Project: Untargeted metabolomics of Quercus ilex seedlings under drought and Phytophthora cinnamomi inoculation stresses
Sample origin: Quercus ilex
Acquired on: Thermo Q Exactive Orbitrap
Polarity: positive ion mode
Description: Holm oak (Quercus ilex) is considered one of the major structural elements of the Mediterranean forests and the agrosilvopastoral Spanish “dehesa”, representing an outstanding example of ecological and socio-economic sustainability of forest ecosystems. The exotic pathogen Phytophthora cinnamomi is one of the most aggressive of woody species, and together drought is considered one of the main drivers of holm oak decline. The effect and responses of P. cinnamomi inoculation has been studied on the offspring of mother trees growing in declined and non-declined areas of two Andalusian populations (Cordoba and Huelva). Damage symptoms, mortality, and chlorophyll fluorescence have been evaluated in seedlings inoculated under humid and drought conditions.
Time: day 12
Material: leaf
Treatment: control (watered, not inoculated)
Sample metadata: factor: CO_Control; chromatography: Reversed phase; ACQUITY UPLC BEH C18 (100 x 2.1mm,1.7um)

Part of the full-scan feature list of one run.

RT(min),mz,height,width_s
5.56,193.1584,3.4e6,3
5.56,183.1376,2.3e6,3
5.56,249.1456,7.9e6,3
5.56,191.1426,7.8e6,3
5.56,348.2010,5.8e6,3
5.56,376.2322,2.1e6,3
5.56,272.2214,1.9e6,3
5.56,163.1477,1.6e6,3
5.57,200.1430,4.8e6,3
5.57,533.2194,3.6e6,3
5.57,471.1827,2.9e6,3
5.57,415.1569,2.2e6,3
5.57,461.1620,2.0e6,3
5.57,427.1931,1.6e6,4
5.57,272.5412,1.4e6,3
5.58,355.1720,5.2e6,4
5.58,479.2116,4.8e6,3
5.58,517.2246,4.4e6,4
5.58,496.2375,2.2e6,3
5.58,268.0411,1.9e6,3
5.58,507.2035,1.8e6,3
5.58,325.1275,1.7e6,3
5.58,951.1783,1.7e6,2
5.58,585.2739,4.6e6,3
5.58,602.3006,1.6e6,3
5.58,345.1537,1.5e6,6
5.59,193.1195,7.4e6,3
5.59,301.0337,3.7e6,3
5.59,139.1114,2.3e6,3
5.59,137.0594,5.0e6,4
5.59,507.1828,3.3e6,4
5.59,179.1063,2.2e6,3
5.59,475.2143,1.5e6,4
5.61,171.1375,1.5e6,3
5.61,339.7669,1.4e6,3
5.62,601.2090,5.2e6,3
5.62,249.1093,1.2e7,3
5.62,209.1171,8.0e6,3
5.62,167.0699,7.7e6,3
5.62,515.1881,5.4e6,3
5.62,525.1570,1.6e6,3
5.62,247.0936,1.6e6,3
5.63,227.1273,7.3e6,3
5.63,411.1982,2.7e6,4
5.63,225.1117,2.5e6,3
5.63,273.0752,1.5e6,3
5.63,227.1636,3.1e6,4
5.63,437.1224,2.4e6,3
5.63,510.2327,1.7e6,3
5.63,489.2188,1.6e6,4
5.63,435.1278,1.4e6,3
5.64,385.1462,7.7e6,3
5.64,165.0907,7.0e6,3
5.64,437.1433,6.1e6,3
5.64,380.1908,4.3e6,3
5.64,183.1013,2.5e6,3
5.64,413.1776,1.6e6,3
5.64,155.1063,2.5e6,3
5.64,333.0597,1.9e6,3
5.64,459.1253,1.5e6,3
5.65,495.1124,6.4e6,3
5.65,619.2562,2.1e6,3
5.65,405.3141,3.0e6,3
5.65,416.3050,2.4e6,3
5.65,517.0943,2.2e6,3
5.65,191.1037,2.1e6,4
5.65,547.2351,1.6e6,4
5.65,362.7695,1.6e6,3
5.66,555.2638,6.1e6,3
5.66,572.2903,3.0e6,3
5.66,131.0489,2.6e6,5
5.66,249.1456,2.3e6,4
5.66,471.1830,2.2e6,4
5.66,297.1091,1.6e6,3
5.66,331.1534,4.2e6,3
5.67,545.1986,1.4e6,3
5.67,387.2006,2.8e6,3
5.67,361.1639,2.2e6,3
5.68,603.2034,3.0e6,3
5.68,114.0911,2.4e6,3
5.68,401.1587,6.3e6,3
5.68,209.0805,5.4e6,5
5.68,428.2119,4.4e6,3
5.68,419.1693,3.2e6,3
5.68,335.1330,2.6e6,3
5.68,211.0961,2.3e6,8
5.68,411.1853,2.3e6,3
5.68,145.0856,2.1e6,3
5.68,393.1748,1.9e6,3
5.68,598.2486,1.7e6,3
5.68,288.2277,1.6e6,3
5.69,181.1219,8.0e6,3
5.69,185.1169,3.1e6,3
5.69,392.2271,2.3e6,3
5.69,400.0808,1.8e6,3
5.69,333.1327,1.6e6,3
5.69,431.1217,1.4e6,3
5.69,571.1986,8.4e6,3
5.69,469.1808,7.1e6,3
5.69,329.1588,5.3e6,6
